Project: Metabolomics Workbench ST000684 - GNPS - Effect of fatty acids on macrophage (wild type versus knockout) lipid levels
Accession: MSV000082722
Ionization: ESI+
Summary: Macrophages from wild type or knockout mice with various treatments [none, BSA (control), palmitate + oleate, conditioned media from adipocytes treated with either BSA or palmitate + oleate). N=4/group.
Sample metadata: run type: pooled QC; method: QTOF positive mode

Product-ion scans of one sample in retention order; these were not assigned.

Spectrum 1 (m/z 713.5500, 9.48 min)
{"peaks": {"197.081": 131, "237.113": 16, "411.334": 10, "439.379": 22, "440.381": 45, "467.405": 13, "468.406": 23, "495.433": 19, "496.443": 53, "551.494": 11, "552.502": 16, "631.484": 10, "695.541": 10, "713.545": 999}}

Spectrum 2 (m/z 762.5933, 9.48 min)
{"peaks": {"184.071": 131, "577.517": 992, "621.492": 44, "745.703": 32, "745.764": 32, "762.594": 999}}

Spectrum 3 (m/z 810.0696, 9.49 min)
{"peaks": {"184.075": 466, "537.488": 608, "551.511": 194, "553.526": 170, "577.503": 124, "625.522": 999, "751.607": 142, "759.580": 199, "774.646": 259, "778.687": 173, "792.632": 160, "793.526": 582, "793.708": 175, "793.751": 262}}

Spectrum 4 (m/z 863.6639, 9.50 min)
{"peaks": {"69.047": 94, "549.491": 24, "550.486": 43, "563.462": 29, "564.462": 36, "564.501": 19, "578.525": 60, "589.491": 39, "590.482": 93, "591.509": 28, "592.500": 30, "776.526": 19, "846.731": 145, "863.660": 999}}

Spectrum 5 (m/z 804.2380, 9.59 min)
{"peaks": {"223.064": 101, "281.051": 212, "297.083": 92, "341.018": 125, "355.070": 434, "371.101": 378, "413.265": 972, "414.270": 999, "429.090": 178, "445.120": 139, "605.547": 165, "619.565": 168, "786.762": 266, "804.236": 261}}

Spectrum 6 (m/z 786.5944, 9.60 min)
{"peaks": {"184.072": 139, "207.996": 17, "264.268": 5, "600.505": 5, "601.525": 41, "699.507": 5, "704.633": 7, "786.599": 999}}

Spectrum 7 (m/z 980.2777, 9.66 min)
{"peaks": {"147.065": 8, "207.032": 12, "221.084": 38, "266.998": 6, "281.051": 88, "295.104": 15, "341.018": 44, "355.070": 88, "369.122": 11, "415.035": 24, "429.089": 137, "503.108": 111, "963.253": 22, "980.279": 999}}

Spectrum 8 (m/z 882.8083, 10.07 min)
{"peaks": {"535.501": 248, "537.488": 938, "549.486": 396, "561.492": 116, "563.501": 243, "577.518": 110, "609.494": 245, "609.549": 439, "611.558": 325, "623.514": 558, "800.679": 999, "847.778": 720, "865.734": 222, "865.778": 174}}

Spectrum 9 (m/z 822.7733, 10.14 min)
{"peaks": {"522.458": 135, "523.464": 161, "524.475": 61, "525.476": 67, "547.469": 141, "548.476": 432, "549.481": 734, "550.491": 869, "551.494": 999, "576.505": 113, "577.509": 195, "578.519": 74, "579.524": 98, "805.715": 83}}

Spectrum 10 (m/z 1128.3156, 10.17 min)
{"peaks": {"207.033": 8, "221.083": 29, "281.051": 39, "295.103": 13, "341.018": 21, "355.069": 100, "369.121": 9, "415.038": 9, "429.089": 109, "503.104": 39, "577.127": 11, "651.146": 6, "1111.295": 31, "1128.315": 999}}

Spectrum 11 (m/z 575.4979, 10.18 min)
{"peaks": {"149.023": 130, "150.027": 49, "205.086": 92, "206.091": 47, "279.159": 177, "280.162": 139, "339.304": 11, "515.170": 6, "573.679": 17, "575.498": 999}}

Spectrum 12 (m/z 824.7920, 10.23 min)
{"peaks": {"524.477": 64, "525.488": 123, "535.473": 109, "549.486": 75, "550.492": 245, "551.501": 999, "552.513": 98, "553.520": 237, "565.536": 88, "567.553": 44, "577.515": 33, "578.531": 43, "579.535": 93}}

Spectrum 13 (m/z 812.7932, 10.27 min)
{"peaks": {"523.470": 626, "524.471": 64, "538.522": 49, "539.524": 670, "553.511": 26, "566.552": 24, "567.556": 667, "812.787": 999}}

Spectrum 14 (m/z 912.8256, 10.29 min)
{"peaks": {"567.557": 258, "578.521": 32, "579.526": 28, "608.860": 23, "612.563": 23, "613.569": 22, "623.504": 56, "638.577": 38, "639.563": 115, "653.556": 30, "827.708": 67, "877.812": 102, "895.797": 73, "912.823": 999}}

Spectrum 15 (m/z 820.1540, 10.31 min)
{"peaks": {"521.449": 88, "523.471": 97, "538.536": 45, "547.471": 476, "549.486": 999, "551.499": 332, "575.491": 147, "577.505": 37, "577.543": 46, "733.563": 94, "743.643": 42, "784.776": 54, "801.677": 44, "801.711": 44}}

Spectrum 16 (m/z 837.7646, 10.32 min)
{"peaks": {"537.516": 279, "538.522": 641, "549.487": 949, "550.494": 59, "551.502": 102, "563.533": 268, "564.539": 999, "565.542": 77, "566.553": 827, "567.552": 58, "577.517": 42, "578.523": 503, "592.567": 357, "820.776": 41}}

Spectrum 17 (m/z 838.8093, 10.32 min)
{"peaks": {"538.519": 21, "539.525": 294, "549.486": 673, "550.489": 78, "551.501": 76, "564.537": 35, "565.540": 610, "566.550": 33, "567.556": 643, "579.525": 21, "593.571": 273, "821.778": 23, "838.803": 999}}

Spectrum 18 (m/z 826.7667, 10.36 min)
{"peaks": {"525.473": 23, "526.484": 31, "537.487": 35, "550.491": 57, "551.490": 163, "552.497": 309, "553.504": 304, "554.511": 119, "555.515": 81, "567.551": 42, "579.522": 23, "580.526": 37, "581.529": 30, "826.770": 999}}

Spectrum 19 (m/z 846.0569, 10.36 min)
{"peaks": {"523.487": 144, "547.431": 63, "547.469": 483, "549.478": 210, "551.502": 116, "551.520": 63, "573.481": 322, "575.504": 999, "577.502": 162, "579.549": 97, "661.610": 616, "828.743": 103, "828.808": 52, "843.777": 78}}

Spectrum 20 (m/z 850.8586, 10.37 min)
{"peaks": {"549.488": 328, "550.491": 808, "551.494": 849, "552.506": 190, "553.510": 185, "575.503": 285, "576.506": 802, "577.510": 999, "578.521": 798, "579.524": 878, "604.539": 93, "605.542": 135, "833.751": 134, "848.053": 32}}

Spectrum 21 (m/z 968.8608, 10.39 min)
{"peaks": {"69.046": 6, "88.113": 116, "968.859": 999}}

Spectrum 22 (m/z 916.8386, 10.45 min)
{"peaks": {"567.556": 38, "611.881": 224, "612.885": 999, "613.893": 737, "614.897": 110, "627.534": 49, "643.589": 36, "899.825": 35, "916.846": 329}}

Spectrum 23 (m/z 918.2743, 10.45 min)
{"peaks": {"611.886": 30, "612.886": 243, "613.891": 999, "614.899": 245}}

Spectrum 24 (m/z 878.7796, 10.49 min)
{"peaks": {"577.516": 307, "578.521": 903, "579.525": 999, "603.535": 104, "604.536": 345, "605.541": 536, "861.782": 78}}

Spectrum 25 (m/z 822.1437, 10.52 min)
{"peaks": {"522.491": 39, "523.468": 237, "548.504": 31, "549.485": 999, "551.507": 596, "577.491": 31, "577.522": 251, "805.709": 32}}

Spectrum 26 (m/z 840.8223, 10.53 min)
{"peaks": {"551.501": 618, "552.505": 72, "566.552": 62, "567.555": 999, "840.821": 701}}

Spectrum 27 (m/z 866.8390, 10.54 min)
{"peaks": {"566.555": 85, "567.557": 999, "577.519": 922, "578.525": 148, "592.570": 65, "593.573": 967, "849.811": 49, "866.839": 857}}

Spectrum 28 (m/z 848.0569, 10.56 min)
{"peaks": {"524.524": 93, "547.512": 80, "548.503": 112, "548.525": 96, "549.493": 999, "550.532": 64, "551.504": 205, "551.530": 112, "565.534": 81, "575.505": 963, "576.486": 188, "576.568": 33, "577.521": 949, "603.517": 217}}

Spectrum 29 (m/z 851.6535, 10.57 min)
{"peaks": {"239.236": 49, "265.252": 36, "550.491": 40, "551.501": 631, "552.504": 770, "577.517": 836, "578.521": 999, "579.532": 46, "580.530": 41, "834.764": 87, "849.072": 47}}

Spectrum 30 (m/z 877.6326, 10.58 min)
{"peaks": {"265.252": 63, "266.256": 34, "576.505": 43, "577.516": 890, "578.519": 999, "580.099": 66, "580.461": 75, "603.531": 548, "604.535": 746, "606.546": 39, "860.777": 242, "875.002": 57}}

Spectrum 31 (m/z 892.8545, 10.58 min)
{"peaks": {"592.569": 87, "593.572": 999, "603.535": 639, "604.540": 90, "875.828": 59, "892.852": 911}}

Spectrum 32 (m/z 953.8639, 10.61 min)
{"peaks": {"313.252": 153, "314.256": 81, "341.303": 69, "579.531": 105, "580.538": 129, "605.551": 449, "606.553": 757, "632.570": 103, "651.536": 418, "652.538": 913, "653.549": 403, "654.553": 891, "680.566": 189, "936.809": 999}}

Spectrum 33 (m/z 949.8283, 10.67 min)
{"peaks": {"102.129": 49, "577.519": 64, "578.525": 84, "612.884": 72, "613.891": 472, "614.896": 36, "644.943": 142, "645.949": 999, "646.956": 87, "881.756": 42, "889.722": 109, "889.760": 32, "891.771": 36}}

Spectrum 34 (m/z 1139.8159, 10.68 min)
{"peaks": {"281.053": 74, "341.019": 60, "355.071": 148, "356.074": 60, "371.098": 152, "372.104": 101, "373.094": 54, "429.087": 73, "430.081": 37, "431.093": 43, "445.119": 82, "446.118": 68, "447.120": 68, "1139.819": 999}}

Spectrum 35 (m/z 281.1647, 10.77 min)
{"peaks": {"121.028": 40, "122.032": 35, "123.033": 32, "149.023": 568, "150.027": 805, "151.028": 999, "205.088": 41, "206.089": 74, "207.090": 147, "281.166": 200}}

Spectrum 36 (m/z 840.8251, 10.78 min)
{"peaks": {"551.502": 387, "552.511": 41, "566.547": 38, "567.557": 746, "655.568": 26, "840.818": 999}}

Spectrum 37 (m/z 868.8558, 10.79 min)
{"peaks": {"551.503": 43, "566.547": 20, "567.557": 395, "579.536": 322, "580.537": 56, "581.543": 15, "594.576": 25, "595.587": 407, "868.850": 999}}

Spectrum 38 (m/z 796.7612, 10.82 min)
{"peaks": {"523.499": 999, "537.523": 301, "551.504": 313, "779.746": 100}}

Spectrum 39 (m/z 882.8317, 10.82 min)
{"peaks": {"577.518": 183, "578.526": 281, "579.527": 761, "580.527": 999, "581.540": 873, "582.543": 690, "583.549": 403, "599.499": 126, "605.553": 192, "606.556": 130, "607.561": 405, "608.561": 617, "609.565": 512, "625.519": 101}}

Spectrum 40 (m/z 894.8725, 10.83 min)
{"peaks": {"567.554": 61, "577.519": 200, "578.528": 69, "579.525": 64, "592.546": 98, "593.573": 966, "594.562": 115, "595.588": 999, "605.550": 825, "606.557": 139, "607.558": 62, "620.563": 51, "621.593": 305, "829.666": 40}}

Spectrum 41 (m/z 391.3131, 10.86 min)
{"peaks": {"149.023": 999, "167.034": 125, "279.159": 77}}

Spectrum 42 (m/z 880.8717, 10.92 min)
{"peaks": {"88.113": 160, "551.502": 97, "578.524": 160, "579.534": 999, "580.545": 147, "580.593": 329, "581.541": 146, "581.601": 203, "591.562": 285, "593.549": 89, "605.542": 81, "606.552": 139, "607.564": 668, "863.857": 108}}

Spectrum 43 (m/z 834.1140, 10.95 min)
{"peaks": {"240.271": 47, "535.511": 40, "549.488": 77, "551.501": 164, "552.528": 40, "552.559": 37, "561.520": 110, "563.498": 36, "563.517": 31, "563.544": 117, "577.518": 999, "578.539": 72, "798.848": 32, "816.882": 43}}

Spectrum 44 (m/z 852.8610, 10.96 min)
{"peaks": {"551.504": 493, "552.507": 128, "553.502": 35, "553.577": 548, "563.540": 406, "564.544": 56, "567.562": 44, "577.520": 99, "578.522": 179, "579.536": 999, "593.569": 87, "835.835": 128}}

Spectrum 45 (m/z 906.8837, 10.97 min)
{"peaks": {"551.504": 230, "577.520": 351, "579.535": 259, "605.550": 999, "606.554": 42, "607.566": 677, "633.582": 843, "634.581": 31, "889.811": 44}}

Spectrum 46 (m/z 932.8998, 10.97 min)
{"peaks": {"88.113": 39, "549.486": 111, "551.501": 104, "577.521": 635, "603.535": 85, "605.553": 332, "631.567": 289, "633.583": 999, "659.598": 871, "661.614": 104, "915.840": 69}}

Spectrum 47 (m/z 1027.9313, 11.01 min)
{"peaks": {"617.924": 26, "633.936": 32, "634.932": 388, "635.940": 615, "636.941": 39, "760.016": 38, "761.023": 116, "903.345": 23, "911.789": 26, "943.810": 19, "945.831": 44, "1009.900": 43, "1027.918": 999}}

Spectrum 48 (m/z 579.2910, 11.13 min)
{"peaks": {"301.141": 999, "579.293": 165}}

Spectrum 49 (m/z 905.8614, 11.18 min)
{"peaks": {"59.063": 37, "578.519": 8, "603.551": 16, "604.538": 38, "605.551": 56, "606.559": 105, "607.582": 9, "631.565": 8, "632.611": 8, "633.594": 8, "870.868": 9, "888.862": 7, "888.918": 10, "905.854": 999}}

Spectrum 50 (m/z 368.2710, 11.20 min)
{"peaks": {"88.113": 999, "89.116": 542, "90.120": 71, "199.966": 49, "323.319": 32, "368.270": 524}}

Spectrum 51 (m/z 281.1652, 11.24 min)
{"peaks": {"121.028": 43, "122.031": 39, "149.023": 595, "150.026": 845, "151.028": 999, "205.084": 45, "206.089": 72, "207.091": 178, "281.165": 236}}

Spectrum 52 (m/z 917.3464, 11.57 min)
{"peaks": {"611.874": 26, "612.887": 404, "613.892": 240, "614.893": 21, "857.464": 12, "857.702": 13, "899.749": 14, "900.933": 15, "917.344": 999}}

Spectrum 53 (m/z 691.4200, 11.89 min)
{"peaks": {"301.139": 338, "413.266": 999, "691.415": 356}}

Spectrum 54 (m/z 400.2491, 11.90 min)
{"peaks": {"88.113": 999, "210.949": 50, "269.957": 49, "280.931": 40, "300.171": 48, "311.294": 168, "318.118": 69, "339.969": 88, "340.350": 60, "341.079": 93, "344.034": 55, "355.986": 56, "365.331": 40, "400.248": 610}}

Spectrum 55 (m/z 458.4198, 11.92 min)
{"peaks": {"88.113": 999, "133.086": 44, "165.091": 51, "301.143": 130, "315.181": 241, "346.939": 48, "397.292": 81, "398.110": 44, "398.167": 66, "398.231": 52, "398.297": 253, "423.307": 68, "441.324": 468, "458.422": 895}}

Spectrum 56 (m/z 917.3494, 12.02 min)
{"peaks": {"611.879": 28, "612.885": 412, "613.892": 241, "614.891": 19, "857.702": 16, "917.338": 999}}

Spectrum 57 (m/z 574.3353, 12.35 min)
{"peaks": {"149.023": 526, "205.085": 366, "279.159": 999, "296.187": 48, "574.340": 71}}
